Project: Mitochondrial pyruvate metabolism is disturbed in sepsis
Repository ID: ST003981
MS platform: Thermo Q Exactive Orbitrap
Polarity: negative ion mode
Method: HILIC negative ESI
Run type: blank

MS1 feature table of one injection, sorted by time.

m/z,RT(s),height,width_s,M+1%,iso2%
137.024,1050,7.2e6,59,-,-
300.217,1050,1.3e6,292,-,-
113.097,1058,2.3e7,18,-,-
203.092,1058,2.5e6,68,-,-
239.140,1058,2.5e6,184,-,-
256.228,1058,1.4e6,279,-,-
154.051,1064,4.8e6,52,-,-
108.996,1067,1.4e6,103,-,-
260.149,1068,4.4e6,120,-,-
114.101,1069,2.3e6,101,-,-
296.185,1069,1.8e6,183,-,-
115.921,1076,1.6e7,37,-,-
116.929,1076,9.6e6,279,-,-
182.118,1076,6.7e6,213,-,-
178.087,1076,1.7e6,170,-,-
94.981,1077,2.3e6,99,-,-
212.075,1080,1.9e7,107,-,-
219.087,1082,2.3e6,45,-,-
203.129,1082,1.8e6,188,-,-
231.087,1085,3.6e6,125,-,-
205.035,1087,2.3e6,29,-,-
99.082,1102,4.3e6,76,-,-
279.207,1108,5.1e6,104,-,-
163.040,1110,4.5e6,80,-,-
144.103,1110,2.4e6,254,-,-
238.108,1111,3.2e6,107,14,-
168.067,1112,2.0e6,99,-,-
282.134,1114,2.3e6,76,18,-
240.087,1115,3.1e6,64,-,-
339.227,1118,2.8e6,99,-,-
264.123,1118,1.3e6,134,-,-
115.921,1121,1.7e7,33,-,-
115.921,1126,1.5e7,5,-,-
250.108,1126,1.0e7,115,-,-
172.098,1131,1.1e7,91,8,-
251.111,1131,1.4e6,78,-,-
187.097,1133,2.2e7,73,10,-
115.921,1135,1.4e7,8,-,-
172.070,1137,1.2e6,44,-,-
115.921,1139,1.4e7,7,-,-
171.066,1139,1.3e7,58,-,-
115.921,1145,1.4e7,10,-,-
159.106,1147,1.7e6,9,-,-
241.105,1150,2.3e6,101,-,-
169.062,1154,2.7e6,31,-,-
252.087,1155,2.2e6,52,-,-
159.099,1155,2.0e6,6,-,-
214.108,1159,1.3e7,79,11,-
125.097,1159,2.8e6,158,-,-
326.196,1159,1.7e6,213,-,-
130.993,1159,2.0e6,49,-,-
194.988,1159,1.3e6,61,-,-
115.921,1164,1.6e7,17,-,-
189.077,1164,2.6e6,47,-,-
169.051,1164,1.2e6,301,-,-
147.041,1165,3.3e6,61,-,-
100.077,1165,1.4e6,47,-,-
271.154,1167,1.4e6,175,-,-
159.106,1167,1.3e6,10,-,-
154.124,1171,2.5e6,66,-,-
115.921,1178,1.5e7,9,-,-
136.049,1185,1.4e6,23,-,-
212.075,1187,1.8e7,57,-,-
135.045,1187,1.6e7,24,-,-
115.921,1187,1.4e7,21,-,-
141.019,1188,1.1e6,424,-,-
113.024,1191,3.1e6,7,-,-
146.988,1191,1.6e6,44,-,-
113.024,1196,2.6e6,3,-,-
389.272,1196,1.5e6,52,-,-
159.106,1200,2.1e6,11,-,-
113.024,1201,3.4e6,5,-,-
388.269,1202,5.7e6,57,-,-
115.076,1202,3.3e6,184,-,-
301.256,1205,1.2e7,65,-,-
113.024,1205,2.6e6,7,-,-
372.274,1209,1.8e6,54,-,-
460.364,1211,1.1e6,47,-,-
115.921,1212,1.5e7,39,-,-
369.175,1214,3.4e6,120,-,-
159.099,1214,2.2e6,10,-,-
272.113,1216,4.3e6,85,14,-
319.211,1216,2.8e6,46,-,-
168.103,1217,2.8e6,57,-,-
113.024,1218,2.9e6,16,-,-
185.101,1218,1.4e6,43,-,-
369.274,1219,1.3e6,76,-,-
242.139,1220,1.3e7,58,13,-
124.113,1221,1.2e6,45,-,-
159.106,1222,2.0e6,11,-,-
253.119,1222,1.7e6,54,-,-
143.127,1226,3.4e6,47,-,-
113.024,1226,3.0e6,6,-,-
259.137,1235,1.7e6,110,-,-
281.077,1235,1.1e6,19,-,-
295.201,1238,3.2e6,29,19,-
252.123,1238,5.3e6,62,16,-
252.087,1238,2.0e6,39,-,-
239.090,1238,1.4e6,42,-,-
221.049,1239,2.6e6,29,-,-
